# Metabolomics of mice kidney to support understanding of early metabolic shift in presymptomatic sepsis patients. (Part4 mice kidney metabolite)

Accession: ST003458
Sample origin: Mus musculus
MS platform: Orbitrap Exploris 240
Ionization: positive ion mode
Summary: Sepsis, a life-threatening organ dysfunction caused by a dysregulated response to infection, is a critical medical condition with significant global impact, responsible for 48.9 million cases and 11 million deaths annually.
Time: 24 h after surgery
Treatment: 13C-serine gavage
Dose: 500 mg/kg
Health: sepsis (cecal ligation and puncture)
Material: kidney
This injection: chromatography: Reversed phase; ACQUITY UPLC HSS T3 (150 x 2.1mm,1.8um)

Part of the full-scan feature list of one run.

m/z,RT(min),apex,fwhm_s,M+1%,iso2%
318.177,4.48,3.2e5,4,-,-
104.053,4.48,3.0e5,3,-,-
241.155,4.48,1.4e5,35,-,-
304.139,4.49,1.4e6,3,-,-
310.176,4.49,1.0e6,3,15,-
258.108,4.49,1.0e6,3,-,-
126.066,4.49,8.1e5,3,-,-
204.087,4.49,4.5e5,4,-,-
89.964,4.49,3.5e5,43,-,-
236.113,4.49,3.0e5,2,-,-
281.519,4.49,1.7e5,3,-,-
186.076,4.49,1.7e5,3,-,-
74.060,4.50,3.1e5,43,-,-
301.151,4.50,1.7e5,4,-,-
260.197,4.52,3.3e5,4,-,-
279.101,4.53,1.6e5,4,-,-
102.091,4.53,1.5e5,4,-,-
331.234,4.53,1.4e5,3,-,-
326.182,4.54,6.7e5,3,-,-
289.151,4.54,3.1e5,3,-,-
249.108,4.54,1.8e5,3,-,-
261.144,4.55,1.1e6,3,-,-
204.134,4.55,6.5e5,2,-,-
343.725,4.55,3.5e5,2,-,-
74.096,4.55,3.1e5,11,-,-
458.236,4.55,1.7e5,3,-,-
381.159,4.56,7.1e5,3,18,-
576.323,4.56,5.6e5,3,53,-
402.524,4.56,4.0e5,3,-,-
431.261,4.56,3.0e5,3,-,-
319.161,4.56,2.3e5,3,-,-
389.239,4.56,1.6e5,3,-,-
346.172,4.56,1.6e5,3,-,-
247.129,4.57,1.3e6,3,12,-
262.140,4.57,6.3e5,5,11,-
175.023,4.57,6.2e5,3,-,-
252.965,4.57,3.2e5,3,-,-
154.025,4.57,2.9e5,3,-,-
251.106,4.57,1.9e5,3,-,-
117.055,4.57,1.7e5,3,-,-
244.129,4.57,1.5e5,2,-,-
110.035,4.57,1.4e5,3,-,-
381.230,4.59,5.4e5,2,-,-
254.489,4.59,2.3e5,2,-,-
310.140,4.60,4.8e5,3,-,-
383.229,4.60,2.1e5,3,-,-
437.741,4.60,1.6e5,3,-,-
180.102,4.60,1.5e5,3,-,-
344.147,4.61,1.4e6,3,13,-
283.129,4.61,5.4e5,3,-,-
229.118,4.61,4.7e5,3,-,-
197.090,4.61,4.1e5,3,-,-
266.139,4.61,3.2e5,3,-,-
143.081,4.61,2.0e5,3,-,-
282.143,4.61,1.6e5,3,-,-
117.959,4.62,9.5e5,7,-,-
245.077,4.62,6.0e5,3,-,-
468.220,4.62,3.4e5,3,-,-
118.123,4.62,2.5e5,3,-,-
154.123,4.62,2.3e5,3,-,-
410.234,4.62,2.1e5,3,-,-
215.139,4.62,1.4e5,3,-,-
217.118,4.63,5.4e5,3,11,-
150.058,4.63,3.9e5,3,12,-
422.256,4.63,3.0e5,3,-,-
464.801,4.63,2.7e5,3,-,-
402.246,4.63,1.4e5,3,-,-
222.656,4.64,3.7e5,3,19,-
361.220,4.64,1.8e5,3,-,-
407.177,4.64,1.8e5,3,-,-
215.103,4.65,9.1e5,3,10,-
267.145,4.65,2.5e5,3,-,-
331.234,4.65,2.4e5,3,-,-
287.669,4.65,1.8e5,3,-,-
232.129,4.67,1.2e6,3,10,3
214.119,4.67,1.0e6,3,-,-
278.117,4.67,8.7e5,3,11,-
259.104,4.67,4.2e5,3,-,-
261.090,4.67,1.8e5,3,-,-
210.112,4.67,1.7e5,8,-,-
235.119,4.67,1.4e5,3,-,-
373.256,4.68,6.3e5,3,-,-
351.185,4.68,5.7e5,5,-,-
112.050,4.68,5.1e5,3,-,-
196.181,4.68,4.7e5,3,-,-
86.060,4.68,2.8e5,3,-,-
388.256,4.68,2.1e5,3,-,-
354.203,4.69,1.0e6,3,-,-
327.682,4.69,7.2e5,3,-,-
282.142,4.69,2.8e5,3,-,-
147.076,4.69,1.6e5,3,-,-
235.129,4.70,3.0e5,3,-,-
144.066,4.70,2.9e5,3,-,-
97.076,4.70,1.8e5,30,-,-
222.656,4.71,1.9e5,3,-,-
233.113,4.71,1.8e5,3,-,-
250.144,4.71,1.4e5,8,-,-
303.166,4.72,3.6e5,3,-,-
325.149,4.72,2.1e5,3,-,-
357.250,4.72,2.0e5,3,-,-
80.049,4.73,1.1e6,4,-,-
307.025,4.73,9.2e5,3,12,38
345.028,4.73,5.9e5,3,-,-
347.028,4.73,4.9e5,3,-,-
222.980,4.73,3.0e5,3,-,-
145.037,4.73,2.8e5,3,-,-
79.042,4.73,2.7e5,3,-,-
365.174,4.73,2.5e5,2,-,-
96.044,4.73,2.1e5,25,-,-
240.991,4.73,1.9e5,3,-,-
386.921,4.73,1.8e5,3,-,-
202.004,4.73,1.8e5,3,-,-
368.910,4.73,1.7e5,3,-,-
349.024,4.73,1.6e5,2,-,-
179.064,4.73,1.5e5,331,-,-
185.165,4.75,1.3e6,3,12,-
258.174,4.75,6.4e5,4,24,-
279.137,4.75,1.8e5,4,-,-
203.103,4.75,1.5e5,3,-,-
251.106,4.76,8.1e5,3,-,-
374.240,4.76,6.2e5,3,-,-
90.055,4.76,2.3e5,6,-,-
269.161,4.76,2.2e5,2,-,-
252.123,4.76,1.8e5,10,-,-
416.262,4.76,1.7e5,3,-,-
272.160,4.76,1.4e5,3,-,-
500.319,4.77,1.1e6,2,60,-
86.096,4.77,6.9e5,3,-,-
255.132,4.77,1.8e5,3,-,-
314.123,4.77,1.5e5,3,-,-
318.166,4.78,1.9e5,3,-,-
258.145,4.78,1.8e5,3,-,-
375.188,4.78,1.4e5,4,-,-
218.139,4.79,1.4e6,3,10,-
286.187,4.79,8.2e5,3,-,-
427.230,4.79,3.7e5,2,-,-
377.197,4.79,2.2e5,2,-,-
373.220,4.79,2.1e5,3,-,-
303.145,4.80,1.2e6,3,18,-
233.113,4.80,6.6e5,3,13,-
166.072,4.80,5.9e5,3,-,-
359.240,4.80,4.2e5,2,-,-
301.187,4.80,3.4e5,3,35,-
269.150,4.80,2.0e5,3,-,-
112.050,4.81,1.3e6,3,-,-
388.173,4.81,9.5e5,3,-,-
322.080,4.81,6.9e5,3,-,-
264.144,4.81,5.2e5,6,12,-
488.265,4.81,3.6e5,3,61,-
339.059,4.81,3.3e5,3,-,-
276.156,4.81,2.7e5,2,-,-
246.134,4.81,2.0e5,5,-,-
72.044,4.83,3.4e5,3,-,-
229.155,4.83,2.9e5,3,-,-
337.714,4.83,2.9e5,2,-,-
114.055,4.83,2.7e5,3,-,-
162.149,4.83,1.7e5,4,-,-
250.153,4.83,1.5e5,3,-,-
347.193,4.83,1.5e5,3,-,-
290.135,4.83,1.4e5,4,-,-
236.128,4.84,3.1e5,8,14,-
430.739,4.84,1.7e5,3,-,-
410.216,4.84,1.5e5,3,-,-
156.138,4.85,3.3e5,4,-,-
504.241,4.85,2.2e5,3,-,-
279.137,4.85,1.8e5,4,-,-
260.149,4.86,1.4e6,3,-,-
174.124,4.86,3.8e5,3,-,-
388.219,4.86,2.9e5,3,-,-
416.262,4.86,2.6e5,3,-,-
228.087,4.86,2.4e5,4,-,-
311.124,4.86,1.9e5,2,-,-
258.174,4.86,1.9e5,3,-,-
185.092,4.86,1.6e5,3,-,-
252.159,4.87,9.0e5,9,15,-
215.103,4.87,7.5e5,3,-,-
359.265,4.87,5.9e5,3,-,-
407.251,4.87,1.4e5,3,-,-
345.213,4.88,3.5e5,3,-,-
227.100,4.88,2.3e5,3,-,-
260.160,4.88,2.1e5,3,-,-
104.071,4.88,1.6e5,4,-,-
317.218,4.90,3.0e5,3,-,-
415.194,4.90,2.4e5,3,-,-
129.055,4.90,1.7e5,3,-,-
375.235,4.90,1.5e5,3,-,-
389.223,4.91,4.3e5,3,67,-
293.675,4.91,2.9e5,3,-,-
112.112,4.91,2.5e5,3,-,-
317.182,4.91,1.9e5,3,-,-
331.198,4.91,1.9e5,3,-,-
292.169,4.91,1.8e5,3,-,-
196.097,4.91,1.5e5,3,-,-
359.240,4.92,6.5e5,3,14,-
435.202,4.92,1.6e5,3,-,-
164.057,4.93,8.5e5,3,-,-
222.656,4.93,7.9e5,3,22,-
165.041,4.93,4.4e5,3,-,-
186.039,4.93,2.2e5,3,-,-
277.122,4.93,2.1e5,3,-,-
153.066,4.94,1.3e6,3,-,-
260.197,4.94,1.1e6,3,14,-
81.033,4.94,6.6e5,3,-,-
356.745,4.94,6.4e5,3,30,-
117.055,4.94,4.7e5,3,-,-
154.050,4.94,4.5e5,3,-,-
229.082,4.94,4.2e5,2,-,-
121.051,4.94,3.7e5,3,-,-
99.044,4.94,3.6e5,3,-,-
175.048,4.94,3.3e5,3,-,-
238.144,4.94,2.7e5,14,-,-
267.038,4.94,2.1e5,3,-,-
69.033,4.94,1.9e5,3,-,-
127.050,4.94,1.7e5,3,-,-
278.125,4.94,1.4e5,3,-,-
168.066,4.94,1.4e5,3,-,-
262.165,4.95,6.8e5,3,-,-
253.118,4.95,5.4e5,3,-,-
430.241,4.95,4.3e5,3,-,-
398.204,4.95,2.7e5,3,-,-
270.156,4.95,2.5e5,3,-,-
411.272,4.95,2.1e5,3,-,-
359.265,4.95,2.1e5,3,-,-
225.232,4.95,2.0e5,3,-,-
206.139,4.95,1.9e5,3,-,-
197.626,4.95,1.5e5,3,-,-
112.050,4.96,4.1e5,3,-,-
258.109,4.96,1.9e5,2,-,-
262.140,4.96,1.4e5,3,-,-
482.236,4.98,1.1e6,3,24,-
176.092,4.98,5.0e5,3,-,-
231.134,4.98,3.9e5,3,-,-
258.163,4.98,2.5e5,3,-,-
301.151,4.98,1.9e5,3,-,-
384.704,4.98,1.9e5,3,-,-
221.092,4.98,1.8e5,3,-,-
203.081,4.98,1.7e5,4,-,-
264.144,4.99,5.2e5,6,12,-
246.134,4.99,3.1e5,6,11,-
187.058,4.99,1.7e5,3,-,-
445.241,4.99,1.6e5,3,-,-
239.103,5.00,9.5e5,3,-,-
385.129,5.00,6.9e5,3,-,-
417.246,5.00,3.9e5,3,-,-
131.070,5.00,1.5e5,10,-,-
154.086,5.00,1.4e5,3,-,-
244.129,5.01,6.3e5,3,-,-
225.121,5.01,5.0e5,3,-,-
467.267,5.01,3.6e5,3,52,-
232.154,5.01,2.3e5,3,-,-
246.206,5.01,2.3e5,3,-,-
389.251,5.01,1.7e5,3,-,-
222.112,5.02,1.0e6,11,-,-
322.216,5.02,3.7e5,3,-,-
320.170,5.02,2.4e5,3,-,-
246.145,5.02,2.4e5,5,-,-
263.124,5.02,1.7e5,3,-,-
490.287,5.02,1.7e5,3,-,-
498.256,5.02,1.7e5,3,-,-
287.177,5.02,1.5e5,3,-,-
436.272,5.03,4.0e5,3,-,-
155.081,5.03,3.3e5,3,-,-
340.198,5.03,2.0e5,5,-,-
437.251,5.03,1.9e5,3,-,-
257.113,5.04,6.9e5,3,-,-
326.182,5.04,4.5e5,3,-,-
632.842,5.04,3.0e5,3,87,-
359.265,5.04,2.7e5,3,-,-
422.230,5.04,2.1e5,3,-,-
152.057,5.04,2.1e5,3,-,-
243.134,5.04,1.4e5,3,-,-
114.066,5.04,1.4e5,33,-,-
307.044,5.06,1.2e6,4,19,8
117.959,5.06,8.1e5,6,3,-
471.220,5.06,8.0e5,3,27,-
153.066,5.06,7.5e5,3,-,-
187.108,5.06,7.0e5,3,-,-
515.192,5.06,6.5e5,3,-,-
359.240,5.06,6.3e5,3,17,-
138.043,5.06,4.0e5,3,-,-
276.144,5.06,3.6e5,3,-,-
599.091,5.06,3.1e5,3,-,-
459.292,5.06,2.4e5,3,-,-
317.182,5.06,2.3e5,5,-,-
369.013,5.06,2.2e5,3,-,-
140.056,5.06,1.7e5,3,-,-
313.125,5.06,1.6e5,3,-,-
265.164,5.06,1.4e5,3,-,-
460.288,5.07,3.2e5,3,-,-
442.770,5.07,2.4e5,2,-,-
388.256,5.07,2.4e5,3,-,-
416.005,5.07,2.2e5,3,-,-
130.086,5.07,1.9e5,5,-,-
478.288,5.07,1.9e5,3,-,-
409.220,5.07,1.6e5,3,-,-
417.246,5.08,1.0e6,3,19,-
288.144,5.08,6.0e5,3,-,-
129.055,5.08,5.0e5,3,-,-
147.076,5.08,2.7e5,3,-,-
375.235,5.08,2.5e5,3,-,-
258.145,5.08,1.7e5,3,-,-
384.068,5.08,1.6e5,3,-,-
542.623,5.08,1.5e5,3,-,-
201.123,5.09,1.0e6,3,9,-
223.118,5.09,1.0e6,15,11,-
274.176,5.09,6.3e5,3,-,-
345.225,5.09,5.9e5,3,-,-
316.187,5.09,3.9e5,3,-,-
388.154,5.09,3.5e5,3,-,-
199.144,5.09,2.1e5,3,-,-
450.283,5.09,1.5e5,3,-,-
336.096,5.09,1.4e5,3,-,-
225.645,5.10,4.3e5,3,-,-
269.113,5.11,5.3e5,3,-,-
374.240,5.11,3.3e5,3,-,-
488.235,5.11,2.3e5,3,-,-
411.236,5.11,2.0e5,3,-,-
422.256,5.11,1.7e5,3,-,-
359.265,5.11,1.6e5,3,-,-
222.079,5.11,1.4e5,2,-,-
306.081,5.12,6.3e5,3,-,-
331.234,5.12,4.3e5,3,15,-
428.287,5.12,3.3e5,4,20,-
490.599,5.12,2.0e5,3,80,-
246.206,5.12,1.4e5,3,-,-
284.124,5.13,6.2e5,3,-,-
302.135,5.13,6.0e5,3,12,-
331.198,5.13,4.8e5,3,-,-
342.127,5.13,4.7e5,3,-,-
332.182,5.13,2.9e5,3,-,-
320.145,5.13,2.9e5,3,-,-
267.098,5.13,2.2e5,3,-,-
508.288,5.13,2.1e5,3,-,-
290.171,5.13,2.1e5,3,-,-
225.121,5.15,5.1e5,3,-,-
320.170,5.15,3.8e5,3,-,-
430.229,5.15,2.7e5,3,-,-
478.244,5.15,2.4e5,3,-,-
529.309,5.15,1.7e5,3,-,-
362.691,5.15,1.5e5,3,26,-
241.118,5.16,8.4e5,3,-,-
280.129,5.16,8.2e5,3,-,-
246.145,5.16,7.0e5,3,-,-
258.145,5.16,6.2e5,3,-,-
240.134,5.16,6.0e5,3,-,-
409.220,5.16,4.8e5,3,22,14
173.078,5.16,4.4e5,3,-,-
387.272,5.16,3.6e5,3,18,-
349.549,5.16,3.5e5,3,-,-
168.123,5.16,3.3e5,3,-,-
133.086,5.16,3.0e5,3,-,-
529.825,5.16,2.6e5,3,46,-
332.170,5.16,2.6e5,3,-,-
317.218,5.16,2.5e5,3,-,-
239.103,5.16,2.5e5,3,-,-
353.553,5.16,2.4e5,3,-,-
523.820,5.16,2.3e5,3,56,-
286.176,5.16,1.8e5,3,-,-
187.144,5.16,1.8e5,3,-,-
588.310,5.16,1.7e5,3,-,-
296.124,5.17,3.5e5,3,27,-
245.113,5.17,3.3e5,3,-,-
265.182,5.17,3.2e5,3,-,-
136.062,5.17,2.6e5,3,-,-
495.249,5.17,1.9e5,3,-,-
361.208,5.17,1.7e5,3,-,-
465.957,5.17,1.6e5,2,120,-
388.256,5.17,1.5e5,3,-,-
292.169,5.18,4.2e5,3,-,-
357.250,5.18,2.0e5,2,-,-
215.660,5.18,1.9e5,5,-,-
499.288,5.19,1.4e6,3,25,-
291.049,5.19,1.1e6,3,13,-
253.093,5.19,1.1e6,3,-,-
243.183,5.19,7.6e5,2,29,-
90.055,5.19,6.6e5,3,-,-
159.028,5.19,5.4e5,3,-,-
114.055,5.19,3.7e5,3,-,-
467.225,5.19,3.4e5,3,-,-
485.359,5.19,3.2e5,3,-,-
236.128,5.19,3.1e5,10,12,-
444.261,5.19,2.4e5,3,57,-
345.213,5.19,2.3e5,3,-,-
138.043,5.19,2.2e5,3,-,-
203.103,5.19,2.2e5,3,-,-
460.276,5.19,1.7e5,3,-,-
276.155,5.19,1.5e5,2,-,-
430.315,5.19,1.4e5,4,-,-
430.278,5.19,1.4e5,3,-,-
253.118,5.20,1.1e6,3,13,-
400.201,5.20,5.3e5,3,41,-
334.691,5.20,1.7e5,4,27,-
99.044,5.21,5.7e5,3,-,-
375.188,5.21,2.0e5,3,-,-
287.171,5.21,1.8e5,3,-,-
361.245,5.21,1.5e5,4,-,-
444.293,5.21,1.4e5,3,-,-
244.191,5.23,6.2e5,3,-,-
276.144,5.23,4.4e5,3,-,-
310.140,5.24,1.4e6,3,14,-
